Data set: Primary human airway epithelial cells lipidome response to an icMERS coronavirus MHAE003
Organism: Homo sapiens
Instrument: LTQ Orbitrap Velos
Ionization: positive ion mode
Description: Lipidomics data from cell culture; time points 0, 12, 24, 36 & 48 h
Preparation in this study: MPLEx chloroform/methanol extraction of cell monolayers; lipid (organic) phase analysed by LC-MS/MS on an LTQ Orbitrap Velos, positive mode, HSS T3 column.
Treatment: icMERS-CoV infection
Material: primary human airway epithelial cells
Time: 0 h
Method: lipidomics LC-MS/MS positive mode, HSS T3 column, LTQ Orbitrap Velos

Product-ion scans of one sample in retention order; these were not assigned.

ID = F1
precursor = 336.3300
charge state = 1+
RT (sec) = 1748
|peak_mz|Relative|
|-----|-----|
|109.0900|191|
|112.0235|174|
|152.1858|676|
|166.2077|668|
|167.2177|202|
|180.2301|999|
|181.0795|159|
|193.1163|327|
|248.2943|306|
END

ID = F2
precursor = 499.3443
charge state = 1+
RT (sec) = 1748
|peak_mz|Relative|
|-----|-----|
|109.1008|57|
|123.0801|41|
|149.0599|47|
|163.1119|145|
|271.1305|54|
|385.2285|291|
|387.1727|65|
|441.2912|999|
|443.2330|141|
|481.3639|48|
END

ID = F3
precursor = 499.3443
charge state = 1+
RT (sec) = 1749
|peak_mz|Relative|
|-----|-----|
|271.3204|58|
|377.4329|60|
|425.4857|92|
|435.4683|274|
|439.5188|155|
|441.4622|999|
|443.4551|706|
|453.5447|123|
|480.5721|348|
|481.5648|790|
END

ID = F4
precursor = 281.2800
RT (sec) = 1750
|peak_mz|Relative|
|-----|-----|
|97.1325|458|
|123.1640|975|
|137.1775|321|
|141.1612|187|
|164.1468|156|
|165.1288|231|
|205.2634|222|
|206.2356|264|
|207.1994|999|
|264.3140|565|
END

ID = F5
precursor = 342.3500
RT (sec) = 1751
|peak_mz|Relative|
|-----|-----|
|111.1490|29|
|202.2112|20|
|282.3371|155|
|283.3031|73|
|286.2846|85|
|296.3651|35|
|306.3256|72|
|307.3752|39|
|324.3962|999|
|325.3818|165|
END

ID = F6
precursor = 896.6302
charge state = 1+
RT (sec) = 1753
|peak_mz|Relative|
|-----|-----|
|199.1475|603|
|199.8126|48|
|227.1950|999|
|227.8328|91|
|459.4783|39|
|487.5090|49|
|503.3861|36|
|837.8071|29|
|878.7439|64|
|879.7885|338|
END

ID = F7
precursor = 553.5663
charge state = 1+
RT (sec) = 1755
|peak_mz|Relative|
|-----|-----|
|479.5507|223|
|490.6622|84|
|493.4527|228|
|495.5638|205|
|496.9228|125|
|497.6697|487|
|508.6155|142|
|521.5807|147|
|535.4792|999|
|536.5746|369|
END

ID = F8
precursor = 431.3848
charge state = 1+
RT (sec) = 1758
|peak_mz|Relative|
|-----|-----|
|149.1962|59|
|173.1845|197|
|191.2476|62|
|211.2321|54|
|244.2643|999|
|272.3320|58|
|321.1301|40|
|343.1957|57|
|375.3472|76|
|386.4704|38|
END

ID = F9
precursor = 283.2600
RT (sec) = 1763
|peak_mz|Relative|
|-----|-----|
|133.0217|23|
|167.0681|32|
|177.2082|70|
|181.1801|39|
|184.2310|43|
|198.2539|49|
|223.1349|33|
|240.2577|33|
|264.3070|38|
|265.3307|999|
END

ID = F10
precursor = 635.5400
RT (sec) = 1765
|peak_mz|Relative|
|-----|-----|
|256.2794|20|
|368.4519|61|
|411.4748|119|
|523.5889|999|
|575.7930|22|
|617.6321|49|
|618.6984|37|
|626.6032|32|
END

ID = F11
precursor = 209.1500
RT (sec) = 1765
|peak_mz|Relative|
|-----|-----|
|125.0576|46|
|131.1589|44|
|133.1021|32|
|147.1707|48|
|149.1925|181|
|153.1806|56|
|163.2055|151|
|167.2177|59|
|174.2079|20|
|191.2454|999|
END

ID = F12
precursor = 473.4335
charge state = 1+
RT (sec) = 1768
|peak_mz|Relative|
|-----|-----|
|347.3348|53|
|413.4773|86|
|417.4272|919|
|418.2567|69|
|431.4478|61|
|445.5217|84|
|454.6997|105|
|455.5594|999|
|456.4557|380|
|465.2434|51|
END
